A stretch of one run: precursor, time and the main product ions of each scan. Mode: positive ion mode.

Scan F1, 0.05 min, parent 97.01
>60%: m/z 78.997
5-25%: m/z 97.008,87.965
<5%: m/z 60.986

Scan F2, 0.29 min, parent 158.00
>60%: m/z 116.976,106.992
25-60%: m/z 120.024
<5%: m/z 140.107,125.002,78.997

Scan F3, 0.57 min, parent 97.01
>60%: m/z 78.997
5-25%: m/z 97.008,87.966
<5%: m/z 60.986

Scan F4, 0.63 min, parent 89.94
>60%: m/z 87.004,77.999
25-60%: m/z 82.996
5-25%: m/z 88.004,78.999,68.993
<5%: m/z 78.997,64.951,50.985

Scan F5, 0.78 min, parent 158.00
>60%: m/z 116.976,106.992
25-60%: m/z 120.024
<5%: m/z 125.003,78.997

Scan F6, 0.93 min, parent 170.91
>60%: m/z 120.024
5-25%: m/z 152.903,129.959,124.991
<5%: m/z 155.974,147.969,140.971,138.034,124.976,119.960,113.963

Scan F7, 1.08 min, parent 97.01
>60%: m/z 78.997
5-25%: m/z 97.008,87.966
<5%: m/z 60.986

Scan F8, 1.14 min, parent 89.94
>60%: m/z 77.999
25-60%: m/z 88.004,87.004,82.997
5-25%: m/z 78.999,68.993,53.973
<5%: m/z 74.933,67.063,61.006

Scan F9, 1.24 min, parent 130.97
>60%: m/z 130.966,120.024,112.956
<5%: m/z 119.975,119.960,119.951,89.940,86.018,84.960

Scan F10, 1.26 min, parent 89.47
>60%: m/z 77.999
25-60%: m/z 87.004,82.997
5-25%: m/z 77.001,72.081,68.993,68.952
<5%: m/z 84.941,84.920,82.010,70.921,69.927,64.963,57.010

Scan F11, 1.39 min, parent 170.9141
>60%: m/z 170.914,120.024
5-25%: m/z 155.974,152.903,147.969,129.959
<5%: m/z 157.965,143.974,140.971,124.991,124.976,119.951,113.964

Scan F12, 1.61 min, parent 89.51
>60%: m/z 77.999
25-60%: m/z 87.004,82.996
5-25%: m/z 72.081,68.993
<5%: m/z 86.962,72.886,51.065

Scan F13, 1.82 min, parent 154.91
>60%: m/z 120.024
5-25%: m/z 136.931,126.972,114.040,113.964,108.962,92.966
<5%: m/z 127.075,119.961,109.914,91.013,81.960,73.086,70.998

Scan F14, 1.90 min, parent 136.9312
>60%: m/z 120.024
25-60%: m/z 110.071
5-25%: m/z 118.935,118.921,109.101,96.056
<5%: m/z 126.142,119.975,113.132,85.108,79.911,76.106,73.995,58.064

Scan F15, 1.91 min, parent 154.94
>60%: m/z 120.024
5-25%: m/z 138.067,136.931,136.005,126.972,119.974,119.960,114.040,112.076,111.952,111.044,108.961,92.967,72.003

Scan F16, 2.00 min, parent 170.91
>60%: m/z 120.024
5-25%: m/z 157.965,155.975,152.904,143.974,136.006,129.959,129.023,124.991,119.975,119.951,119.923,82.077,73.074

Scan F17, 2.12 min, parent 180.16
>60%: m/z 120.024
5-25%: m/z 170.914,161.973,156.974,155.982,152.904,144.034,138.964,136.006,135.919,120.839,119.996,87.011,76.880

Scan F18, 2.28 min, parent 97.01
>60%: m/z 78.997
25-60%: m/z 87.965
5-25%: m/z 97.008,90.012,84.881,73.058,72.984,72.043,66.933,63.089,58.000

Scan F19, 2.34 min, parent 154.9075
>60%: m/z 120.024
25-60%: m/z 92.966
5-25%: m/z 137.060,136.006,127.075,119.961,114.040,113.964,112.076,109.993,108.962
<5%: m/z 93.034,84.038,51.019

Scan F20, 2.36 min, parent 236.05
>60%: m/z 120.024
25-60%: m/z 208.940
5-25%: m/z 233.888,224.928,217.860,206.917,192.940,190.996,190.988,190.930,180.110,173.048,136.005,119.960

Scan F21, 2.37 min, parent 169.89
>60%: m/z 120.024
5-25%: m/z 153.104,151.914,149.086,147.973,138.860,128.951,119.995,97.980,57.943
<5%: m/z 160.929,149.059,100.996,55.028

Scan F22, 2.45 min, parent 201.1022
>60%: m/z 201.102,108.044
5-25%: m/z 184.076,155.981,120.024,115.123
<5%: m/z 177.956,172.099,171.092,157.898,136.006,94.065

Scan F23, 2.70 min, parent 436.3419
>60%: m/z 391.284,337.232,336.228,120.024
25-60%: m/z 418.326,418.110,226.191,209.165
5-25%: m/z 417.322,391.061,367.817,324.914,227.195,210.149

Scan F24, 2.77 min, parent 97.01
>60%: m/z 78.997
5-25%: m/z 97.008,87.966
<5%: m/z 87.897,85.101,61.999,57.040,51.026

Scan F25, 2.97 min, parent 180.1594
>60%: m/z 120.024
25-60%: m/z 138.964
5-25%: m/z 170.914,156.974,144.034,135.920
<5%: m/z 174.985,163.935,152.930,138.034,136.006,119.974,119.951,76.922

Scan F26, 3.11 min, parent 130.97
>60%: m/z 130.966,112.956
25-60%: m/z 120.024
<5%: m/z 89.940

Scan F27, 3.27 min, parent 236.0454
>60%: m/z 120.024
5-25%: m/z 233.888,224.927,218.199,217.860,208.940,206.917,190.988,190.930,180.110,136.005,119.975,98.060
<5%: m/z 217.980

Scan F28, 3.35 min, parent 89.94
>60%: m/z 87.004,77.999
25-60%: m/z 82.996
5-25%: m/z 88.004,78.999,68.993
<5%: m/z 72.022,61.909

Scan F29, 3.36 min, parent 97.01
>60%: m/z 78.997
5-25%: m/z 97.007,87.966
<5%: m/z 88.890,83.062,75.935,67.073,62.963

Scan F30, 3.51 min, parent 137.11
>60%: m/z 120.024
5-25%: m/z 137.107,118.935,110.071,109.065,108.951,95.085
<5%: m/z 133.966,110.061,109.108,96.055,90.940,80.046,61.035

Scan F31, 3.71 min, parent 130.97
>60%: m/z 130.966,112.956
25-60%: m/z 120.024
<5%: m/z 89.940

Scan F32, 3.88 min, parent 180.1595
>60%: m/z 120.024
25-60%: m/z 156.975,138.964
5-25%: m/z 174.985,144.035
<5%: m/z 158.092,142.960,141.133,137.107,124.958,123.945,119.975,113.028,109.052

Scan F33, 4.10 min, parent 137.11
>60%: m/z 120.024
5-25%: m/z 137.108,118.935,110.071
<5%: m/z 123.946,119.951,118.942,118.921,109.065,108.951,105.935,96.056,95.085,81.045

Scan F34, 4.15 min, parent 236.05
>60%: m/z 120.024
5-25%: m/z 224.927,217.860,206.917,180.110,179.106,105.935,98.060
<5%: m/z 218.198,217.933,208.940,190.987,190.930,119.951

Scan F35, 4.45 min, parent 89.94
>60%: m/z 87.004,77.999
25-60%: m/z 82.996
5-25%: m/z 88.004,78.999,68.993
<5%: m/z 80.959,74.035,57.891,53.947,50.953

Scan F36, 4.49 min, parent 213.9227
>60%: m/z 120.024
25-60%: m/z 213.923,195.912
5-25%: m/z 158.027,119.951
<5%: m/z 197.913,190.872,168.948,119.975

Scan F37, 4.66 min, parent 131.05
>60%: m/z 120.024,112.956
<5%: m/z 119.951,89.940,86.018

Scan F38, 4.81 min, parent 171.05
>60%: m/z 120.024
5-25%: m/z 153.854,152.863
<5%: m/z 168.952,159.947,155.974,152.903,140.971,129.959,124.976,123.945,119.951,105.935

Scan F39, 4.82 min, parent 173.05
>60%: m/z 126.972,120.024
25-60%: m/z 155.070,154.861,142.966
5-25%: m/z 149.961,131.950,131.930,128.951,124.956,114.972,113.964,111.044,96.961

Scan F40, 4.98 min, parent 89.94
>60%: m/z 87.004,82.996,77.999
5-25%: m/z 88.004,83.996,78.999,68.993,64.969

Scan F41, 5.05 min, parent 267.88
>60%: m/z 264.869,237.893
25-60%: m/z 265.874,256.868,236.895,120.024
5-25%: m/z 255.879,255.863,250.968,247.863,246.898,245.901,230.913,228.887

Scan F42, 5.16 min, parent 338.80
>60%: m/z 318.896,251.888
25-60%: m/z 338.805,336.907
5-25%: m/z 320.794,294.894,249.873
<5%: m/z 306.351,267.883

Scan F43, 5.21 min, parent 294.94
>60%: m/z 267.883,249.873
25-60%: m/z 285.333,196.953
5-25%: m/z 285.835,279.906,276.863,270.873,251.888,250.881,197.006,120.024
<5%: m/z 276.895,253.879

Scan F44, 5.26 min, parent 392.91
>60%: m/z 364.805
25-60%: m/z 374.811,347.849,322.810,304.799,120.024
5-25%: m/z 390.827,374.762,372.817,372.347,363.341,347.801,339.838,321.826

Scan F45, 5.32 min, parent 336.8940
>60%: m/z 318.884
25-60%: m/z 336.894,256.928,238.917
<5%: m/z 249.893

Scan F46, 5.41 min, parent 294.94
>60%: m/z 276.863
25-60%: m/z 285.334,267.883,249.873
5-25%: m/z 292.258,276.895,271.887,265.009,253.879,250.880,197.006,196.953,174.985,120.024

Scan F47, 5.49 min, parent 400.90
>60%: m/z 302.924
25-60%: m/z 320.934
5-25%: m/z 382.890

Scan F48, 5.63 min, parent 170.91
>60%: m/z 152.903
25-60%: m/z 120.024
5-25%: m/z 154.061,153.030,152.863,147.864,105.937,104.924,94.949,81.025,80.971,78.975,68.914,63.035

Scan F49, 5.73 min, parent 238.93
>60%: m/z 221.947,215.912,197.901
25-60%: m/z 220.907
5-25%: m/z 220.926,220.919,197.926,176.962,158.951,120.024
<5%: m/z 233.922,221.909,195.930,140.924

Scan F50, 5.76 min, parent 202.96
>60%: m/z 192.922
25-60%: m/z 202.958,184.947
5-25%: m/z 190.922,161.942
<5%: m/z 199.928,183.951,181.916,179.952,120.024

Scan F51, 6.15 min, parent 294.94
>60%: m/z 276.863,250.880
25-60%: m/z 280.891,276.939,271.885,267.883,265.009,258.878,249.873,197.007
5-25%: m/z 266.956,264.012,234.909,168.987

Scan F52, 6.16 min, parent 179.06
>60%: m/z 162.030,136.051
<5%: m/z 119.024

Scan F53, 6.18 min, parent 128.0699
>60%: m/z 110.060,82.065
25-60%: m/z 128.071,111.044
5-25%: m/z 100.076
<5%: m/z 120.024,102.958,84.081

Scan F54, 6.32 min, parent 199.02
>60%: m/z 142.991,98.984
25-60%: m/z 101.040
5-25%: m/z 199.017,181.007,172.038,170.914,124.981
<5%: m/z 181.024,169.007,141.995

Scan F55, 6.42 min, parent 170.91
>60%: m/z 152.903,120.024
5-25%: m/z 158.044,154.061,154.050,130.912,128.071,113.860,96.896,96.884,95.936,85.868

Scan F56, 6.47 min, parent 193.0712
>60%: m/z 176.045
25-60%: m/z 150.066
5-25%: m/z 166.061,165.077
<5%: m/z 193.072,150.030,133.040

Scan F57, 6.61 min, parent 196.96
>60%: m/z 180.040,98.984
25-60%: m/z 170.914
5-25%: m/z 180.910,178.969,158.963,154.061,140.953,137.035,136.931,120.024,102.985
<5%: m/z 168.919,152.904

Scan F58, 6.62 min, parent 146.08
>60%: m/z 102.985
5-25%: m/z 133.996,120.023,119.942,114.100,114.061,63.996,60.033

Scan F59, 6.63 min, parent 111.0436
>60%: m/z 102.985
25-60%: m/z 83.049
<5%: m/z 86.014,75.009,69.993,63.041,59.058

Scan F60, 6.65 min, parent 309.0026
>60%: m/z 210.985
25-60%: m/z 228.996,102.985
5-25%: m/z 290.950,267.883,262.934,249.873,236.941,228.954,218.930,211.038,211.027,193.017,120.024

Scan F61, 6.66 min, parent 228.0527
>60%: m/z 210.168
25-60%: m/z 209.165
5-25%: m/z 211.116,120.024,102.985,100.112
<5%: m/z 210.113,117.139,101.115

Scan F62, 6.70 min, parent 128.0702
>60%: m/z 111.044,110.060,82.065
25-60%: m/z 128.071
5-25%: m/z 120.024,102.985,100.076
<5%: m/z 84.081,83.060

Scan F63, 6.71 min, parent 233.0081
>60%: m/z 216.938,102.985
25-60%: m/z 204.985,204.045,191.039,160.988,120.024
5-25%: m/z 215.089,214.959,214.883,204.967,189.968,165.912,140.924

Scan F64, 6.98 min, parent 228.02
>60%: m/z 210.168,209.165
5-25%: m/z 120.024,100.112
<5%: m/z 211.116,210.113,209.926,169.931,164.146,117.139,102.985,100.076

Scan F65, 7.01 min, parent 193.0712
>60%: m/z 176.046
25-60%: m/z 166.061,150.066
5-25%: m/z 165.077
<5%: m/z 193.072,150.030,133.040

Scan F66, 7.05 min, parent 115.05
>60%: m/z 105.971,102.985,98.984,97.065,92.980,87.044
25-60%: m/z 112.035,97.101,81.041,73.087,69.070,59.930,50.988,50.021

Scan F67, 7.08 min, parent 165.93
>60%: m/z 148.906
25-60%: m/z 120.081
5-25%: m/z 148.051
<5%: m/z 122.926,97.942

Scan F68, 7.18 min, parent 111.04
>60%: m/z 83.049
25-60%: m/z 101.032,100.129,90.071,85.040,72.907
5-25%: m/z 93.980,64.072,50.975

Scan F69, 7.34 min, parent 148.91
>60%: m/z 139.986,120.024
25-60%: m/z 138.987,133.986,126.978
5-25%: m/z 135.984,134.043,132.987,131.045,125.979,121.040,120.978,117.973,106.029

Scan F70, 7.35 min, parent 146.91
>60%: m/z 120.024
5-25%: m/z 129.013,129.004,128.964,119.951,116.963,114.009,109.957,89.103
<5%: m/z 100.934,96.913,65.054

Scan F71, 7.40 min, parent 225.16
>60%: m/z 98.096
25-60%: m/z 208.133,196.133
5-25%: m/z 225.160,207.149,206.975,198.149
<5%: m/z 194.938,180.138,147.044,120.024,105.033,96.081

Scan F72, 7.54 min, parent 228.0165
>60%: m/z 209.165
25-60%: m/z 210.168
5-25%: m/z 120.024,100.112
<5%: m/z 213.178,210.113,209.925,169.930,137.973,117.139

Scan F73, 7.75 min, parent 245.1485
>60%: m/z 228.123
25-60%: m/z 100.076
5-25%: m/z 227.139,210.113,196.930,128.071

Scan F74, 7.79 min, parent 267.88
>60%: m/z 120.024
25-60%: m/z 250.968,244.933,226.922,225.943,223.953,137.972
5-25%: m/z 264.870,250.881,249.122,230.913,197.925,188.942,167.898

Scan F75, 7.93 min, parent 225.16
>60%: m/z 98.096
25-60%: m/z 208.133,196.133,194.938
5-25%: m/z 225.160,207.149,198.149,147.044,120.024,105.033
<5%: m/z 206.975,201.932,183.922,180.138

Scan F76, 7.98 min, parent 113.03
>60%: m/z 95.049
25-60%: m/z 93.989,85.942,83.940,81.920,61.929,56.051

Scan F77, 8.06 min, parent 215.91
>60%: m/z 197.137
25-60%: m/z 197.901,120.024
5-25%: m/z 215.912,212.930,198.140,198.112,198.077,198.055,188.071,187.087,183.956,142.086,86.097

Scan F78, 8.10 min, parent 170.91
>60%: m/z 120.024
25-60%: m/z 152.904
5-25%: m/z 159.928,155.974,154.086,152.864,150.922,149.924,143.085,137.973,129.958,124.976,124.106
<5%: m/z 107.853

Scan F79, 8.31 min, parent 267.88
>60%: m/z 120.024
25-60%: m/z 264.869,240.171
5-25%: m/z 250.967,249.939,244.933,225.944,223.953,221.973,189.957,188.942,187.958,137.972,119.951

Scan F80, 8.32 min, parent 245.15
>60%: m/z 228.123
25-60%: m/z 100.076
5-25%: m/z 227.139,196.930,128.071
<5%: m/z 210.113,120.024

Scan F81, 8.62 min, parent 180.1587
>60%: m/z 163.934
5-25%: m/z 162.926,156.974,139.943,138.964,120.024,96.081
<5%: m/z 174.985,170.914,152.107,112.979

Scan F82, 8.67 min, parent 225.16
>60%: m/z 98.096
25-60%: m/z 208.133,196.133
5-25%: m/z 225.160,207.149,198.149,194.938,147.044,120.024,105.034
<5%: m/z 180.138,96.081

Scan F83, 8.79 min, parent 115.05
>60%: m/z 105.935,97.065,97.040
25-60%: m/z 100.022,89.971,87.044,76.896,75.974,60.901

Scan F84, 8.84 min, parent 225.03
>60%: m/z 98.096
25-60%: m/z 208.133,196.133
5-25%: m/z 207.149,198.149,194.938,147.044,120.024,105.033
<5%: m/z 211.010,183.922,180.139,96.081

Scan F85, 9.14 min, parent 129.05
>60%: m/z 96.961
25-60%: m/z 120.024
5-25%: m/z 124.967,114.972,110.961
<5%: m/z 123.158,111.080,111.064,101.117,100.956,99.855,70.958,60.993,58.921

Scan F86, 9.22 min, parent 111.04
>60%: m/z 83.049
5-25%: m/z 94.029,86.099,72.062
<5%: m/z 99.996,82.099,79.072,70.072,50.972

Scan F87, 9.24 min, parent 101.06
>60%: m/z 83.049,55.054
5-25%: m/z 60.044,59.049
<5%: m/z 67.036,59.060

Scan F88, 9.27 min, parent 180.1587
>60%: m/z 163.934
25-60%: m/z 162.926,120.024
5-25%: m/z 170.914,156.974,139.943,138.964,135.055,124.076,112.980,96.081
<5%: m/z 161.942,156.959,148.957

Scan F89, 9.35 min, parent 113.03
>60%: m/z 95.049
25-60%: m/z 110.958,94.046,86.101,70.990,65.917,58.917,58.018

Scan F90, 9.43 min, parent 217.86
>60%: m/z 155.070
25-60%: m/z 199.977,199.096,155.987,138.945,136.947,120.024
5-25%: m/z 199.853,173.997,173.081,156.074,137.937,109.942,107.944

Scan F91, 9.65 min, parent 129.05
>60%: m/z 96.961
25-60%: m/z 120.024
5-25%: m/z 124.967,114.971,110.961,70.958
<5%: m/z 123.946,111.080,111.045,100.956,98.131,91.958,88.968,61.891

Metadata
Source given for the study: environmental samples
Instrument: LTQ Orbitrap Velos Pro
Microcosm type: abiotic
Health: hydraulic fracturing unimpacted
Treatment: DBNPA biocide
Setting: East Elk stream
Time: day 7
Material: stream water
Title: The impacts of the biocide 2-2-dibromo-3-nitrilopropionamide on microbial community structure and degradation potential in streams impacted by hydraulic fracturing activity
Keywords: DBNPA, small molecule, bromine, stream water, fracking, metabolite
